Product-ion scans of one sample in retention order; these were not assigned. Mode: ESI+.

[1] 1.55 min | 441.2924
249.061;1.00
236.033;0.28
226.953;0.21
158.965;0.13
250.066;0.10
252.058;0.06
315.157;0.05
117.986;0.04

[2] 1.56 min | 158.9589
117.056;1.00
130.065;0.84
115.053;0.59
132.080;0.38
103.052;0.16
142.065;0.13
131.068;0.10
133.082;0.07
116.057;0.07
132.044;0.06
118.060;0.06
104.050;0.06
113.066;0.06
105.068;0.06
157.074;0.05
128.059;0.04

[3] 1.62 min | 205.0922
118.064;1.00
146.059;0.70
115.053;0.37
143.072;0.37
144.080;0.27
117.057;0.25
132.080;0.23
142.065;0.19
130.065;0.19
170.060;0.10
159.092;0.10
188.071;0.10
119.067;0.09
147.063;0.08
116.058;0.04

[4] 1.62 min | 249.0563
249.060;1.00
118.994;0.56
121.084;0.28
158.058;0.27
130.063;0.21
120.080;0.21
119.056;0.13
229.133;0.12
154.073;0.11
163.119;0.11
178.076;0.11
229.097;0.11
175.125;0.10
129.107;0.10
164.089;0.10
133.075;0.10
95.066;0.10
180.897;0.10
181.083;0.10
151.077;0.09
206.128;0.09
233.126;0.09

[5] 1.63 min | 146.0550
117.056;1.00
118.064;0.80
115.052;0.39
144.082;0.33
143.070;0.32
142.064;0.25
116.837;0.15
119.062;0.12
128.049;0.11
108.075;0.09
135.088;0.08
95.047;0.06
113.026;0.06
118.911;0.06
130.057;0.06
116.051;0.06

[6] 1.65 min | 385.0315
249.060;1.00
129.102;0.26
188.071;0.19
250.063;0.14
173.091;0.13
205.099;0.11
236.032;0.11
102.127;0.08
110.070;0.08
331.681;0.08
112.086;0.07
343.165;0.07
237.033;0.07
120.076;0.07
203.053;0.07
372.203;0.07
159.076;0.06
230.138;0.06
138.058;0.06
146.060;0.06
217.118;0.06
321.675;0.06

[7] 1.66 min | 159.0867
130.064;1.00
117.057;0.70
115.055;0.49
154.881;0.41
132.079;0.34
131.067;0.21
116.051;0.17
141.053;0.16
105.045;0.12
110.070;0.10
143.059;0.10
129.060;0.09
118.069;0.09
95.062;0.08
97.045;0.08
103.053;0.08
112.099;0.08
155.059;0.08
113.036;0.07
133.082;0.07
142.066;0.07
106.992;0.07

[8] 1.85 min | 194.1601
122.083;1.00
177.138;0.53
121.075;0.51
98.059;0.34
104.051;0.29
135.091;0.22
133.075;0.17
133.031;0.17
102.054;0.14
144.065;0.10
123.087;0.09
107.058;0.09
147.091;0.07
178.142;0.07
164.108;0.06
191.153;0.05
136.096;0.05
95.058;0.05
191.118;0.05
139.086;0.05
96.067;0.05
124.112;0.04

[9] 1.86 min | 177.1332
122.083;1.00
101.002;0.45
123.090;0.37
121.075;0.33
135.091;0.28
130.064;0.21
103.054;0.16
95.059;0.10
128.062;0.10
96.066;0.09
118.064;0.09
133.077;0.08
120.083;0.08
134.094;0.08
123.042;0.08
124.093;0.08
119.050;0.07
117.069;0.07
120.065;0.06
115.052;0.06
136.095;0.06
131.065;0.06

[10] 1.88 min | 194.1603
122.083;1.00
177.138;0.49
121.075;0.42
135.091;0.18
98.059;0.14
133.076;0.12
104.052;0.10
123.087;0.10
107.060;0.08
178.142;0.06
136.097;0.05
133.031;0.05
149.106;0.04

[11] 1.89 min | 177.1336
122.083;1.00
123.090;0.41
101.002;0.35
135.091;0.32
121.076;0.30
130.065;0.25
107.059;0.24
136.096;0.12
128.062;0.09
117.070;0.08
108.068;0.08
131.060;0.08
103.053;0.08
133.077;0.08
147.093;0.07
136.110;0.07
121.028;0.04

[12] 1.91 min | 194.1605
122.083;1.00
177.138;0.57
121.075;0.50
135.091;0.20
133.076;0.14
123.088;0.08
178.142;0.07
107.059;0.07
136.097;0.05
136.111;0.05
98.060;0.05
96.067;0.04
147.092;0.04

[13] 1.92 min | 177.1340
123.090;1.00
122.083;1.00
121.075;0.54
135.090;0.50
101.002;0.41
177.138;0.29
130.066;0.24
108.067;0.18
133.075;0.13
103.052;0.11
106.063;0.11
96.067;0.10
128.060;0.10
147.093;0.09
117.070;0.08
124.094;0.08
136.108;0.06
107.998;0.06
120.068;0.05
119.047;0.05
120.082;0.05
136.097;0.05

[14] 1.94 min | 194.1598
122.083;1.00
177.138;0.61
121.075;0.54
135.091;0.30
133.075;0.13
178.141;0.10
123.088;0.09
107.060;0.07
147.091;0.05
98.058;0.04
136.099;0.04
96.067;0.04

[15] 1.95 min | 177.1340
122.083;1.00
123.090;0.62
121.076;0.41
101.001;0.37
130.066;0.21
135.091;0.20
107.059;0.15
133.075;0.15
128.063;0.14
108.066;0.09
136.111;0.09
147.089;0.08
103.053;0.07
106.064;0.07
131.069;0.07
124.094;0.07
136.100;0.06
148.095;0.05
120.067;0.05
97.076;0.05
158.060;0.05
108.080;0.04

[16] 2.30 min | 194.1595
122.083;1.00
177.138;0.54
121.075;0.53
135.091;0.25
133.075;0.12
123.088;0.09
107.059;0.08
178.142;0.07
147.091;0.05
136.112;0.05
136.096;0.04

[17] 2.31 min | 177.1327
120.080;1.00
103.053;0.62
122.083;0.40
123.090;0.27
121.076;0.20
135.091;0.12
101.002;0.09
107.059;0.05
104.056;0.05
133.075;0.05
147.091;0.05
108.067;0.04

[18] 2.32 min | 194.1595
122.083;1.00
177.139;0.58
121.075;0.51
135.091;0.22
133.075;0.12
123.088;0.11
178.141;0.08
107.059;0.08
147.090;0.05
149.106;0.04

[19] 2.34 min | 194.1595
122.083;1.00
177.138;0.59
121.075;0.52
135.091;0.26
133.076;0.11
123.088;0.08
107.059;0.08
178.141;0.07
147.091;0.06
136.097;0.04

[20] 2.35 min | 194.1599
122.083;1.00
177.139;0.55
121.075;0.45
135.091;0.22
133.075;0.13
123.088;0.08
107.059;0.06
178.142;0.06
147.091;0.05
136.098;0.04

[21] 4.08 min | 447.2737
201.123;1.00
244.165;0.64
129.101;0.57
226.155;0.54
169.133;0.48
333.221;0.38
229.154;0.18
197.128;0.18
156.102;0.16
120.080;0.15
147.112;0.12
333.722;0.11
110.071;0.11
141.101;0.10
245.167;0.10
183.149;0.09
263.136;0.08
230.157;0.08
229.120;0.07
202.126;0.07
159.076;0.07
227.156;0.06

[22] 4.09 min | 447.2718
201.123;1.00
333.221;0.94
169.134;0.41
244.166;0.38
333.722;0.34
447.276;0.31
226.155;0.29
229.154;0.26
197.128;0.21
229.118;0.20
129.101;0.18
334.222;0.10
202.126;0.07
183.148;0.06
230.158;0.05
245.167;0.04
156.102;0.04
326.171;0.04

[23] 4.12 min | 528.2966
201.124;1.00
169.134;0.70
197.128;0.35
244.166;0.28
396.237;0.28
129.102;0.28
387.233;0.27
226.155;0.25
510.291;0.20
229.117;0.20
372.228;0.15
322.175;0.14
298.178;0.13
334.177;0.13
396.739;0.13
528.303;0.13
405.242;0.12
352.185;0.12
405.743;0.11
215.138;0.10
202.124;0.10
486.281;0.10

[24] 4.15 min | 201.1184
136.061;1.00
119.034;0.46
143.072;0.24
109.076;0.18
160.076;0.15
144.043;0.15
130.064;0.14
117.056;0.13
115.053;0.13
145.052;0.12
118.063;0.12
133.075;0.11
154.072;0.09
148.061;0.09
142.063;0.09
146.061;0.07
129.069;0.06
98.059;0.06
116.051;0.05
132.081;0.05
156.081;0.05
124.111;0.05

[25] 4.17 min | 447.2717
333.221;1.00
201.123;0.94
333.723;0.53
169.134;0.40
447.276;0.37
229.155;0.33
129.102;0.29
229.118;0.27
244.165;0.25
197.128;0.24
226.153;0.21
263.139;0.17
230.159;0.11
334.224;0.11
202.126;0.07
344.182;0.06
235.106;0.06
324.216;0.06
116.069;0.05
166.087;0.05
217.081;0.05
328.185;0.05

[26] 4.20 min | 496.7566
496.762;1.00
263.139;0.33
264.143;0.29
183.149;0.25
211.144;0.25
129.101;0.14
409.711;0.13
110.069;0.11
374.195;0.10
215.138;0.07
493.215;0.07
229.156;0.07
495.223;0.07
102.052;0.07
265.143;0.06
201.124;0.06
494.220;0.06
244.163;0.05
120.081;0.05
326.206;0.05
480.227;0.05
187.070;0.05

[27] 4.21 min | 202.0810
160.076;1.00
115.053;0.84
143.072;0.74
109.076;0.74
133.075;0.48
144.043;0.38
146.060;0.37
145.051;0.32
118.064;0.27
142.066;0.24
117.057;0.22
130.064;0.22
159.094;0.17
121.075;0.17
108.067;0.16
144.076;0.16
132.080;0.16
128.062;0.15
181.075;0.15
136.062;0.14
144.984;0.13
170.062;0.13

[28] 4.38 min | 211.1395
98.059;1.00
120.079;0.73
138.127;0.68
114.089;0.43
154.074;0.36
195.092;0.29
183.149;0.26
140.049;0.21
103.054;0.17
115.053;0.14
127.086;0.14
169.074;0.13
132.101;0.12
153.064;0.12
167.060;0.12
155.075;0.12
122.086;0.10
110.061;0.08
114.037;0.08
185.071;0.08
139.130;0.07
116.016;0.07

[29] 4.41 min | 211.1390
120.080;1.00
98.059;0.44
103.053;0.31
195.092;0.21
138.127;0.20
114.090;0.18
154.073;0.18
167.060;0.11
155.153;0.08
104.057;0.08
121.083;0.07
115.053;0.06
140.047;0.05
183.149;0.05
161.106;0.05
149.105;0.05
110.058;0.04
127.085;0.04
153.065;0.04

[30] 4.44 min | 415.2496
133.085;1.00
120.079;0.29
129.101;0.22
274.118;0.22
132.080;0.20
159.092;0.19
116.070;0.18
110.071;0.17
177.112;0.16
155.080;0.16
143.045;0.16
201.123;0.13
149.021;0.13
127.086;0.12
132.100;0.11
263.136;0.10
130.064;0.10
187.088;0.10
183.150;0.09
169.075;0.08
135.092;0.08
130.086;0.08

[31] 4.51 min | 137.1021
122.083;1.00
121.075;0.60
107.060;0.09
95.059;0.06
123.088;0.06
96.066;0.05

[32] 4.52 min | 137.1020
122.083;1.00
121.075;0.48
123.086;0.09
95.059;0.08
96.067;0.07

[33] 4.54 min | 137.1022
122.083;1.00
121.075;0.50
95.059;0.09
107.059;0.06
123.086;0.06
96.068;0.04

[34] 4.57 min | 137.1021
122.083;1.00
121.075;0.59
123.085;0.07
107.059;0.05

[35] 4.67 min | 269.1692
144.080;1.00
120.080;0.73
106.063;0.50
147.092;0.44
103.053;0.44
121.076;0.40
137.070;0.37
193.134;0.37
110.069;0.34
164.109;0.27
227.132;0.23
107.071;0.23
130.066;0.19
152.070;0.18
122.084;0.17
113.963;0.17
96.079;0.17
195.151;0.16
97.968;0.16
98.060;0.16
196.097;0.15
181.075;0.15

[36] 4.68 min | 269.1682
147.091;1.00
120.081;0.96
144.080;0.70
106.064;0.59
193.134;0.47
110.068;0.45
249.159;0.45
97.966;0.41
137.070;0.40
130.064;0.37
181.074;0.36
164.109;0.33
161.108;0.33
140.070;0.31
170.063;0.30
194.100;0.29
224.094;0.27
128.947;0.26
150.999;0.26
192.096;0.26
235.141;0.26
107.062;0.26

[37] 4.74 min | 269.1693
249.160;1.00
120.079;0.69
135.092;0.59
203.154;0.43
97.967;0.32
164.104;0.27
122.083;0.26
191.116;0.26
250.165;0.22
103.054;0.22
130.062;0.20
98.058;0.17
267.168;0.17
130.086;0.17
129.100;0.16
233.068;0.16
147.091;0.16
152.051;0.16
181.096;0.16
267.109;0.16
195.093;0.16
150.092;0.15

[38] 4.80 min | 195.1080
149.107;1.00
135.091;0.80
136.099;0.72
121.075;0.58
150.113;0.53
134.083;0.33
108.079;0.21
154.072;0.14
98.058;0.12
133.076;0.12
164.107;0.11
151.121;0.10
177.101;0.08
122.081;0.08
163.087;0.07
95.062;0.07
100.074;0.06
107.059;0.06
150.089;0.06
137.104;0.06
124.113;0.06
107.008;0.06

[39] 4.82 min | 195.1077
149.106;1.00
135.090;0.56
136.098;0.52
121.076;0.45
150.114;0.38
134.083;0.27
177.103;0.11
98.058;0.09
137.103;0.09
108.079;0.08
164.107;0.06
154.074;0.06
151.121;0.06
107.058;0.06
124.111;0.06
119.059;0.05
122.081;0.05
123.091;0.05
107.009;0.04
180.091;0.04
135.042;0.04
95.061;0.04

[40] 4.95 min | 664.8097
664.818;1.00
533.236;0.55
284.139;0.29
612.290;0.24
447.230;0.23
655.818;0.20
193.082;0.19
256.145;0.19
398.702;0.18
341.163;0.16
656.314;0.14
342.168;0.13
534.236;0.13
250.105;0.12
436.179;0.12
145.059;0.12
438.714;0.11
540.265;0.11
541.276;0.10
603.784;0.10
613.300;0.10
526.274;0.08

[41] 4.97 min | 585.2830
585.288;1.00
229.152;0.52
120.080;0.28
133.085;0.28
583.293;0.28
110.071;0.16
169.099;0.16
204.135;0.16
229.117;0.14
197.128;0.13
529.302;0.13
111.044;0.13
183.150;0.12
235.105;0.12
130.048;0.12
530.305;0.11
382.184;0.11
583.348;0.11
367.008;0.11
261.122;0.10
130.085;0.10
159.104;0.10

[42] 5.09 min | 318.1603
162.973;1.00
315.156;0.47
184.087;0.44
120.082;0.40
180.985;0.37
159.090;0.33
114.103;0.31
315.107;0.31
189.042;0.30
130.064;0.30
160.043;0.28
103.052;0.25
132.076;0.23
144.081;0.23
131.049;0.22
272.103;0.22
293.149;0.21
133.032;0.21
175.120;0.21
133.069;0.19
182.060;0.19
108.020;0.18

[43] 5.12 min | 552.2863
552.289;1.00
529.297;0.63
120.080;0.56
215.103;0.45
262.119;0.34
318.181;0.30
530.297;0.25
187.107;0.22
204.135;0.19
326.208;0.16
445.240;0.16
319.161;0.15
476.210;0.13
229.154;0.13
232.129;0.13
205.097;0.13
245.092;0.11
543.779;0.11
377.147;0.10
213.159;0.10
235.109;0.09
177.100;0.09

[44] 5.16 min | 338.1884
134.955;1.00
151.123;1.00
133.085;0.41
146.059;0.40
99.042;0.37
338.184;0.36
120.080;0.34
177.113;0.25
189.044;0.24
145.017;0.24
179.963;0.24
101.948;0.20
105.033;0.19
233.066;0.19
111.043;0.17
209.127;0.17
114.090;0.16
144.077;0.15
122.061;0.15
129.055;0.15
168.084;0.15
191.117;0.14

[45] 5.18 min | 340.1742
340.178;1.00
337.171;0.16
151.122;0.11
338.186;0.09
337.672;0.09
133.086;0.07
134.955;0.07
144.076;0.04
166.088;0.04
177.112;0.02
209.128;0.02
315.156;0.01
125.059;0.01
214.128;0.01
188.070;0.01
129.102;0.01
99.042;0.01
327.098;0.01
196.085;0.01
233.070;0.01
146.025;0.01
221.136;0.01

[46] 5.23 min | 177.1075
130.065;1.00
103.053;0.99
120.080;0.58
101.001;0.32
131.068;0.23
97.993;0.20
115.052;0.20
107.000;0.20
132.046;0.20
117.068;0.19
128.061;0.17
116.004;0.16
132.079;0.16
144.043;0.10
105.032;0.10
134.953;0.09
134.086;0.09
121.049;0.08
102.045;0.07
144.064;0.07
109.073;0.06
135.085;0.06

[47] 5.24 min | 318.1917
243.088;1.00
143.117;0.50
172.089;0.45
198.066;0.40
147.112;0.40
162.975;0.27
244.088;0.25
171.114;0.22
130.084;0.22
130.065;0.21
216.079;0.17
246.180;0.17
121.074;0.15
211.089;0.13
129.101;0.12
185.167;0.12
103.053;0.12
133.084;0.11
199.073;0.10
144.100;0.10
105.069;0.09
95.058;0.09

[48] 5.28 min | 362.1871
362.191;1.00
359.184;0.09
133.085;0.06
144.077;0.06
359.685;0.04
166.090;0.04
177.112;0.03
188.103;0.02
360.184;0.02
122.064;0.01
138.030;0.01
100.050;0.01
221.138;0.01
210.117;0.01
111.043;0.01
360.682;0.01
220.090;0.01
337.672;0.01
193.096;0.01
248.036;0.01
155.081;0.01
284.135;0.01

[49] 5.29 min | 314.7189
143.118;1.00
147.113;0.64
171.113;0.56
246.181;0.46
129.102;0.42
185.166;0.41
213.159;0.35
130.085;0.28
114.089;0.25
162.974;0.21
270.181;0.11
171.150;0.11
102.067;0.09
313.151;0.07
211.140;0.07
186.167;0.07
199.142;0.07
240.988;0.07
142.088;0.07
162.116;0.06
133.087;0.06
97.967;0.06

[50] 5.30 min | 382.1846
133.086;1.00
136.973;0.57
122.064;0.51
214.988;0.45
111.042;0.30
155.070;0.28
100.049;0.28
144.077;0.28
230.960;0.27
166.090;0.23
99.043;0.22
120.080;0.21
308.974;0.20
171.114;0.18
173.081;0.17
177.111;0.17
188.103;0.14
303.099;0.13
379.179;0.13
143.118;0.11
113.058;0.11
154.984;0.11

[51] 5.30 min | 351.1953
133.085;1.00
144.076;0.34
177.111;0.28
102.067;0.16
175.123;0.16
120.080;0.14
136.975;0.13
131.069;0.10
131.028;0.10
148.990;0.10
188.043;0.09
135.089;0.08
192.099;0.08
108.043;0.08
261.121;0.08
144.045;0.07
146.060;0.07
211.109;0.07
159.091;0.07
267.130;0.07
130.088;0.06
207.151;0.06

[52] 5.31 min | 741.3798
741.384;1.00
398.165;0.17
511.251;0.09
739.392;0.08
229.155;0.08
370.169;0.08
478.151;0.07
129.102;0.07
229.119;0.06
509.592;0.06
648.255;0.06
134.087;0.06
101.069;0.05
298.145;0.05
472.267;0.05
654.392;0.05
263.101;0.05
326.204;0.05
110.070;0.05
308.149;0.05
730.679;0.05
211.143;0.05

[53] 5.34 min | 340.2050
134.956;1.00
102.065;0.63
133.087;0.41
163.121;0.40
130.063;0.34
107.048;0.27
309.089;0.26
181.959;0.25
111.072;0.21
115.054;0.21
327.099;0.20
152.967;0.19
234.124;0.19
170.097;0.18
135.956;0.16
134.065;0.16
263.081;0.16
235.089;0.15
126.998;0.14
146.031;0.14
129.101;0.14
191.002;0.14

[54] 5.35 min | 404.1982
404.201;1.00
401.192;0.04
133.085;0.02
401.696;0.02
393.212;0.02
99.043;0.01
252.126;0.01
324.946;0.01
325.046;0.01
230.113;0.01
265.043;0.01
402.198;0.01
203.042;0.01
274.143;0.01
134.979;0.01
194.982;0.01
152.946;0.01
177.112;0.01
130.065;0.01
379.188;0.01
349.184;0.01
247.035;0.01

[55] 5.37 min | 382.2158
133.086;1.00
144.077;0.51
166.090;0.42
177.112;0.40
122.064;0.26
111.043;0.20
188.103;0.19
136.973;0.18
155.070;0.16
99.043;0.15
175.097;0.13
219.121;0.11
241.136;0.11
131.070;0.10
308.976;0.09
134.089;0.08
173.082;0.08
214.988;0.08
221.139;0.07
230.962;0.07
102.067;0.06
124.080;0.06

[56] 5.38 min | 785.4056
785.410;1.00
133.085;0.03
134.087;0.02
227.098;0.02
177.108;0.01
326.204;0.01
526.203;0.01
399.192;0.01
287.143;0.01
750.883;0.01
782.477;0.01
568.165;0.01
727.410;0.01
111.042;0.01
360.194;0.01
506.973;0.01
617.065;0.01
725.832;0.01
275.141;0.01
442.115;0.01
148.056;0.01
213.122;0.01

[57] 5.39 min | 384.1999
384.204;1.00
381.195;0.07
133.085;0.06
144.076;0.05
166.089;0.03
381.698;0.03
136.974;0.02
188.103;0.02
177.112;0.02
122.063;0.01
382.195;0.01
210.116;0.01
214.988;0.01
308.975;0.01
232.129;0.01
382.692;0.01
221.135;0.01
230.962;0.01

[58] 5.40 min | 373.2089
133.085;1.00
144.076;0.66
177.112;0.43
166.090;0.38
188.103;0.23
102.066;0.18
221.139;0.15
155.098;0.12
134.088;0.08
124.079;0.07
122.063;0.07
131.068;0.06
146.092;0.05
111.072;0.05
199.127;0.04

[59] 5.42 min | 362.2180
133.085;1.00
102.066;0.45
124.080;0.30
177.112;0.19
155.099;0.18
146.092;0.10
134.088;0.07
111.072;0.06

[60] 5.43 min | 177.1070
120.080;1.00
101.003;0.95
106.998;0.52
103.053;0.51
117.070;0.35
108.079;0.26
128.061;0.25
135.087;0.23
157.073;0.21
107.058;0.19
97.993;0.18
129.075;0.17
136.095;0.17
130.063;0.16
115.052;0.14
122.073;0.13
120.988;0.13
132.080;0.13
139.083;0.12
121.082;0.12
127.054;0.12
146.086;0.12

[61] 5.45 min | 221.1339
134.955;1.00
192.092;0.51
119.044;0.32
164.080;0.30
159.090;0.28
191.086;0.26
140.990;0.25
114.982;0.24
218.088;0.24
174.088;0.23
117.068;0.23
160.126;0.23
205.170;0.23
132.937;0.22
124.004;0.21
147.092;0.21
143.093;0.21
105.042;0.20
195.116;0.20
102.927;0.20
190.082;0.20
104.002;0.19

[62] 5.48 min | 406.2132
406.217;1.00
133.086;0.05
144.076;0.05
403.210;0.04
166.090;0.03
188.103;0.03
177.112;0.02
403.710;0.02
404.205;0.02
404.704;0.01
232.130;0.01
122.064;0.01
210.116;0.01
395.225;0.01
381.194;0.01
221.140;0.01

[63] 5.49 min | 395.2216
133.085;1.00
144.076;0.74
166.090;0.49
177.112;0.41
188.104;0.34
221.137;0.15
124.080;0.14
102.066;0.13
210.116;0.10
155.099;0.08
122.063;0.08
395.222;0.07
146.093;0.06
134.088;0.05
131.069;0.04
232.128;0.04
199.127;0.04

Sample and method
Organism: Photorhabdus or Xenorhabdus
Acquired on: impact
Preparation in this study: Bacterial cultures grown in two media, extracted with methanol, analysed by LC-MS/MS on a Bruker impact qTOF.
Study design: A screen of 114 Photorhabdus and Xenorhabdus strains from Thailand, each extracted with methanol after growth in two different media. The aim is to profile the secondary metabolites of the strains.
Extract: methanol
Method: Bruker impact qTOF LC-MS/MS
Material: bacterial culture extract
Study: PhotoXeno Thai screen
Accession: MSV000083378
